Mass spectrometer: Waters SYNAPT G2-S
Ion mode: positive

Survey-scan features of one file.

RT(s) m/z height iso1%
787 557.444 3.3e2 -
787 768.117 2.6e2 -
787 183.195 2.6e2 -
787 565.320 2.4e2 -
787 644.498 6.2e2 -
787 864.570 5.4e2 -
787 513.371 5.3e2 -
787 887.722 4.4e2 -
787 171.149 3.4e2 -
787 926.684 3.1e2 -
787 591.494 3.1e2 -
787 247.242 3.0e2 -
788 787.488 4.7e2 -
788 764.639 4.3e2 -
788 672.523 4.2e2 -
788 570.458 3.8e2 -
788 835.632 3.2e2 -
788 399.361 2.6e2 -
788 928.542 5.3e2 -
788 950.795 4.6e2 -
788 964.790 3.5e2 -
788 614.480 2.9e2 -
788 798.631 2.7e2 -
788 815.600 2.0e2 -
788 313.276 5.6e2 -
788 912.731 5.1e2 -
788 516.179 4.8e2 -
788 361.366 4.5e2 -
788 963.805 4.5e2 -
788 760.580 4.2e2 -
788 399.251 3.5e2 -
788 411.305 3.4e2 -
788 627.476 3.2e2 -
788 948.793 3.1e2 -
788 603.294 3.0e2 -
788 603.588 2.9e2 -
788 908.542 2.9e2 -
788 865.578 2.7e2 -
788 616.506 2.6e2 -
789 772.507 4.2e2 -
789 613.556 4.2e2 -
789 615.536 3.5e2 -
789 863.556 3.3e2 -
789 850.492 3.2e2 -
789 717.555 3.1e2 -
789 627.461 3.0e2 -
789 514.376 2.8e2 -
789 910.716 2.8e2 -
789 944.704 2.6e2 92
789 966.809 2.5e2 -
789 815.544 2.3e2 -
789 794.685 5.2e2 -
789 494.393 5.1e2 -
789 955.754 4.1e2 -
789 929.724 4.0e2 -
789 813.501 3.6e2 -
789 598.492 3.0e2 -
789 688.525 2.9e2 -
789 535.401 2.4e2 -
790 601.305 5.1e2 -
790 889.565 5.1e2 -
790 424.363 4.8e2 -
790 373.271 4.4e2 -
790 304.301 4.0e2 -
790 441.324 3.9e2 -
790 286.338 3.7e2 -
790 383.310 3.5e2 -
790 171.150 3.3e2 -
790 716.550 3.1e2 -
790 776.573 3.1e2 -
790 296.295 2.9e2 -
790 656.502 2.7e2 -
790 903.524 2.5e2 -
790 848.637 2.3e2 -
790 961.774 2.3e2 -
790 749.511 6.1e2 -
790 369.355 5.7e2 -
790 798.535 5.4e2 -
790 656.560 5.3e2 -
790 947.796 4.9e2 -
790 451.362 4.1e2 -
790 329.317 3.8e2 -
790 326.379 3.1e2 -
790 449.381 2.8e2 -
790 818.615 2.6e2 -
790 634.335 5.0e2 -
790 479.375 4.6e2 -
790 826.549 3.0e2 -
793 372.347 5.4e2 -
793 943.695 3.7e2 -
793 795.619 2.3e2 -
793 885.709 4.7e2 -
793 827.563 3.8e2 -
793 837.657 3.6e2 -
793 419.315 2.6e2 -
793 491.372 5.6e2 -
793 926.697 5.5e2 -
793 838.549 4.1e2 -
793 688.520 4.1e2 -
793 945.791 4.0e2 68
